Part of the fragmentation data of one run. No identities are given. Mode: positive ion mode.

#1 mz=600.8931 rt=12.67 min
m/z	RA
135.007	18
158.964	55
160.969	16
190.928	10
200.955	11
219.137	19
226.952	100
232.913	10
248.162	12
248.937	11
263.113	12
270.983	12
294.943	20
306.212	12
362.919	23
371.173	14
382.297	14
386.124	11
397.235	12
404.851	12
417.921	10
430.918	22
466.309	16
474.875	18
501.903	9
502.915	13
566.822	10
597.274	10

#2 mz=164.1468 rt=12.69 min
m/z	RA
93.071	6
106.067	7
107.075	13
108.081	7
109.085	6
118.065	9
119.062	7
120.082	15
121.075	6
121.090	6
122.097	15
131.070	7
134.096	84
134.167	2
135.105	100
136.110	13
137.126	10
137.151	4
146.098	10
147.104	9
148.115	35
149.120	33
150.124	6
162.128	7
164.145	17

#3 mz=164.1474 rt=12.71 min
m/z	RA
93.071	5
103.053	6
106.065	7
107.076	8
120.080	13
121.087	10
130.063	3
131.075	6
132.079	6
133.085	6
134.096	86
134.850	7
134.993	3
135.104	100
135.164	3
136.035	7
136.108	11
137.089	4
137.147	3
147.105	3
148.113	12
149.121	47
150.124	6
162.127	3

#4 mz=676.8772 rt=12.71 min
m/z	RA
158.963	17
200.953	25
226.954	61
265.964	15
268.932	14
268.964	13
270.981	44
294.946	13
317.144	21
333.948	17
336.925	100
362.924	19
398.274	13
401.927	19
404.918	43
406.969	13
430.918	13
469.929	23
471.890	14
472.902	28
473.905	13
474.921	15
474.962	15
539.441	14
540.884	25
608.877	14
633.290	18
635.877	19

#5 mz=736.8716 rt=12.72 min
m/z	RA
90.980	18
135.011	15
158.963	15
216.924	19
226.952	100
227.955	14
257.963	12
270.975	17
294.939	14
297.028	15
299.200	13
353.086	14
362.925	32
430.916	30
462.877	14
463.866	15
463.986	13
496.206	14
498.893	18
499.354	15
499.897	13
515.886	15
532.873	13
566.898	14
608.874	15
634.862	17
682.858	14
702.870	14

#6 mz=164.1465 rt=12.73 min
m/z	RA
105.063	7
105.077	6
107.072	12
107.087	8
108.083	7
115.055	5
118.065	4
119.079	7
120.080	25
121.088	6
122.092	11
130.061	5
133.071	4
133.089	5
134.096	100
134.175	6
135.104	79
135.132	5
136.106	7
136.928	3
146.094	7
147.084	6
148.111	18
149.121	22
162.137	7
164.143	30

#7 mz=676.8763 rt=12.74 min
m/z	RA
172.127	14
173.157	17
196.065	16
200.952	52
226.952	100
265.968	18
267.973	16
268.959	38
270.985	17
336.928	100
337.953	17
362.933	35
379.124	20
393.301	15
402.934	14
404.910	52
435.228	14
469.934	15
472.904	38
474.933	29
511.921	16
514.861	15
530.301	16
540.895	15
626.657	18
635.852	16
641.535	14
674.418	15

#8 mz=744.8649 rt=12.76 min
m/z	RA
135.000	25
158.965	24
200.953	20
226.953	86
228.978	21
265.960	19
270.976	25
305.132	20
311.928	18
321.194	19
336.928	67
362.917	19
402.966	21
403.282	17
403.941	20
404.915	100
430.921	29
443.894	21
444.938	19
447.901	18
472.908	57
540.891	60
542.918	25
606.907	18
679.430	18
741.636	21
741.690	19
742.471	21

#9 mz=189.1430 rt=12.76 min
m/z	RA
105.071	19
119.070	12
132.081	11
134.096	100
135.104	11
147.103	13
148.109	9
149.120	76
150.124	24
158.099	12
160.109	16
160.142	17
174.130	12
175.132	8
189.141	15

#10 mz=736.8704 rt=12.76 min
m/z	RA
158.962	16
200.956	20
226.951	100
227.001	22
227.955	15
270.989	17
289.913	16
294.936	16
298.921	15
325.033	18
362.926	34
398.917	16
430.914	45
431.916	26
432.930	16
464.871	22
473.916	19
498.905	34
514.892	22
530.872	19
532.981	16
554.887	18
573.154	23
600.389	19
643.094	16
699.717	19
702.866	20
733.685	18

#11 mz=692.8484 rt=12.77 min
m/z	RA
135.004	16
158.964	29
200.961	10
216.923	12
216.997	8
223.099	13
226.953	100
243.947	9
265.980	9
268.942	11
282.978	8
284.967	11
294.938	24
336.923	18
342.877	8
352.898	19
354.900	10
362.933	15
375.328	9
396.921	12
404.916	9
413.877	9
472.902	9
498.941	11
570.853	11
592.850	9
630.544	10
689.667	10

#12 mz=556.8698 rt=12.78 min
m/z	RA
107.967	25
129.988	20
135.001	21
158.964	40
181.083	21
200.951	50
202.989	22
213.008	18
216.924	58
218.913	22
226.952	100
227.958	15
228.966	26
243.941	17
283.021	16
286.905	22
289.151	21
294.936	18
311.302	19
339.081	21
348.940	17
354.954	17
366.895	18
381.281	15
404.269	16
404.910	16
513.470	22
555.332	17

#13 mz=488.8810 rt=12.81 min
m/z	RA
150.124	17
158.964	30
162.939	16
197.081	11
200.951	14
216.922	52
216.950	15
226.952	100
227.952	11
232.891	16
237.089	10
238.956	17
253.117	16
269.134	15
275.092	13
308.909	12
353.258	18
366.901	11
366.928	11
367.908	16
374.989	10
391.247	18
422.157	9
478.197	12
486.729	14
487.248	17
487.324	11
487.360	21

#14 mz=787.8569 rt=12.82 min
m/z	RA
107.047	16
158.963	33
191.070	19
200.947	19
202.989	20
226.952	100
243.944	31
265.980	16
270.979	25
281.043	23
294.939	17
310.927	16
313.004	15
362.924	42
378.909	24
379.919	16
430.913	23
446.894	19
473.885	16
514.884	16
530.855	17
532.884	16
583.864	21
609.896	19
653.898	17
666.819	19
670.954	17
740.200	18

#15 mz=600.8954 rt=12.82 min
m/z	RA
150.131	15
158.963	20
159.973	12
216.926	11
226.952	100
228.954	11
265.950	12
289.110	14
294.943	14
328.886	11
329.251	11
362.928	32
363.932	14
364.929	15
383.009	17
394.893	13
395.878	13
396.908	11
398.238	13
404.911	12
430.914	37
436.877	14
467.172	12
498.898	22
502.878	12
506.853	11
532.452	12
534.999	13

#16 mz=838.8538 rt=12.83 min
m/z	RA
158.966	15
200.944	4
226.952	59
227.952	4
265.964	4
294.941	13
295.945	4
299.017	4
356.892	4
362.930	48
404.924	4
430.917	100
431.914	9
432.923	6
472.907	3
498.901	19
553.337	3
566.890	10
567.015	4
567.901	4
570.803	3
619.816	4
634.886	5
635.867	3
702.859	10
769.622	4
770.856	7
771.832	3

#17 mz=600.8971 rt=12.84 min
m/z	RA
132.982	13
150.126	12
158.967	23
192.995	10
200.952	14
209.067	12
226.952	100
227.046	18
276.928	17
294.938	23
326.898	20
330.983	10
336.933	12
338.195	12
362.926	22
393.858	17
410.939	12
430.917	26
432.918	11
461.897	11
462.881	11
465.222	19
498.890	14
502.566	13
519.867	15
566.904	14
598.401	14
599.254	11

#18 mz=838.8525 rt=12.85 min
m/z	RA
158.965	12
173.078	8
226.953	63
227.962	9
243.944	6
250.997	7
294.937	27
295.949	10
336.922	8
362.926	86
364.920	6
380.911	6
401.928	6
430.914	100
432.923	6
439.894	7
455.146	6
498.901	27
500.111	5
506.110	7
511.425	5
566.881	13
567.261	6
567.891	10
573.149	6
634.883	11
702.875	8
770.848	10

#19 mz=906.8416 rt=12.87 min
m/z	RA
158.966	8
226.952	41
242.928	8
294.908	10
294.942	11
298.037	8
300.688	8
325.111	9
362.925	48
363.927	6
368.878	7
430.913	100
430.982	9
431.920	13
447.022	7
498.900	64
499.906	13
499.916	12
566.888	51
567.907	13
570.854	7
571.080	7
621.887	6
634.872	19
635.922	6
702.879	14
770.849	7
838.863	9

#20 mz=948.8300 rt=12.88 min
m/z	RA
135.055	16
158.965	29
226.951	100
270.978	27
286.945	21
294.936	25
362.913	23
420.886	16
430.914	18
472.934	17
474.947	17
540.888	27
568.926	16
608.864	33
634.868	24
651.864	21
673.885	22
676.873	34
707.291	19
724.559	17
744.845	18
746.896	16
812.827	23
814.880	26
843.813	20
869.300	17
880.800	17
880.853	21

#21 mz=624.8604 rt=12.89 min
m/z	RA
135.004	13
140.965	9
158.964	27
175.039	13
200.944	10
216.924	17
218.919	19
226.952	100
227.960	9
242.928	11
270.976	19
286.894	10
294.939	9
325.201	8
336.929	12
340.357	10
351.181	10
357.140	10
366.890	9
404.910	8
430.936	15
434.896	8
435.306	9
472.906	11
474.916	10
518.973	8
544.862	11
621.411	9

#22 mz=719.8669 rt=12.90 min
m/z	RA
135.000	14
140.076	14
158.962	24
200.953	13
226.952	100
227.971	14
242.929	13
243.948	25
244.946	17
244.974	17
265.966	15
307.959	14
310.930	17
311.929	12
312.044	13
336.928	20
362.927	31
363.916	13
379.914	15
380.913	13
430.900	13
447.907	14
450.299	12
498.894	13
532.852	13
663.994	13
666.843	20
718.285	12

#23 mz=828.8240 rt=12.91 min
m/z	RA
158.964	17
200.949	20
207.104	12
216.924	21
226.951	100
336.937	12
338.078	13
352.896	28
354.896	14
362.928	51
381.029	12
404.920	12
420.884	21
422.884	16
430.915	26
437.183	12
447.907	16
472.893	14
488.885	34
489.880	14
490.863	13
556.878	15
619.335	14
646.794	12
684.795	12
695.061	12
796.840	16
803.551	14

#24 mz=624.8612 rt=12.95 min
m/z	RA
158.963	12
200.949	16
216.919	13
218.916	10
226.953	100
227.960	20
242.923	9
265.970	9
270.986	12
294.935	35
297.814	10
352.895	38
354.887	21
362.925	21
363.935	13
388.940	12
393.293	11
404.922	10
420.886	22
430.909	12
431.917	12
491.978	11
502.883	12
507.607	13
515.520	12
540.886	11
544.891	10
609.877	11

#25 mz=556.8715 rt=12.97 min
m/z	RA
135.046	14
135.081	18
148.936	12
150.934	12
158.965	59
200.954	44
202.965	22
216.924	42
218.921	15
226.954	100
230.925	17
231.933	17
270.982	16
282.212	14
283.973	16
299.203	13
313.198	13
336.933	13
352.873	12
352.899	20
354.895	13
362.933	17
363.931	13
366.902	13
506.854	11
554.569	11
554.901	18
555.305	16

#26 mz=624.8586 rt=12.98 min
m/z	RA
90.976	13
135.004	14
149.016	13
158.965	19
181.089	12
200.955	40
216.921	45
218.925	18
226.952	100
230.928	18
235.010	14
243.938	14
270.979	20
277.209	16
284.990	14
298.911	13
336.229	12
336.930	31
340.347	16
344.866	16
352.890	15
357.151	17
362.948	13
376.861	14
430.908	12
484.984	16
488.857	12
601.170	14

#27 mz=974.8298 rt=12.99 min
m/z	RA
134.998	13
158.962	32
200.953	14
226.952	88
227.954	14
243.956	17
294.937	13
309.130	18
362.931	43
413.247	17
430.915	82
430.965	26
431.927	28
498.903	100
522.594	18
547.347	17
566.891	79
567.887	19
568.894	17
570.861	14
634.875	66
699.803	14
702.873	52
703.862	14
746.615	15
758.857	18
838.821	24
906.821	14

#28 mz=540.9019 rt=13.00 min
m/z	RA
129.990	9
132.989	7
135.005	24
140.956	7
142.955	6
158.962	7
197.075	7
197.979	10
198.955	8
200.952	100
201.958	9
226.953	18
227.959	7
243.945	6
251.102	6
265.960	7
268.949	10
270.275	8
270.979	28
272.916	7
307.156	10
309.133	6
315.906	9
322.898	7
351.189	6
507.805	7
520.857	8
539.306	9

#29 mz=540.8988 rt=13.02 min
m/z	RA
129.988	10
132.987	6
135.007	6
158.966	9
174.951	5
176.954	8
200.954	100
201.964	5
202.950	5
203.980	5
226.952	11
227.944	4
242.920	7
243.948	6
265.964	3
268.929	4
268.965	8
269.047	7
270.979	7
271.004	5
295.152	5
310.930	7
332.928	4
336.934	11
363.074	3
403.027	4
418.226	7
422.183	4

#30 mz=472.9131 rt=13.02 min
m/z	RA
132.964	51
132.989	54
135.009	39
200.068	61
200.954	100
200.981	36
205.136	69
209.094	47
226.955	91
242.933	72
243.063	43
243.094	53
255.063	64
263.129	49
267.056	52
268.114	60
269.066	44
310.939	70
349.160	38
352.967	59
361.248	49
417.242	56
429.308	74
431.116	44
466.873	46
469.474	43
471.248	60
471.334	68

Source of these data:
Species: Acropora yongei
Acquired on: maXis
Study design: Acropora yongei corals were examined for changes in platelet-activating factor (PAF) and related lipids under tissue growth, shading versus higher UV light, and competitive interactions.
Sample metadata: method: C18 UPLC, positive ESI, maXis Q-TOF; material: coral tissue extract; extract: 70% methanol
Dataset: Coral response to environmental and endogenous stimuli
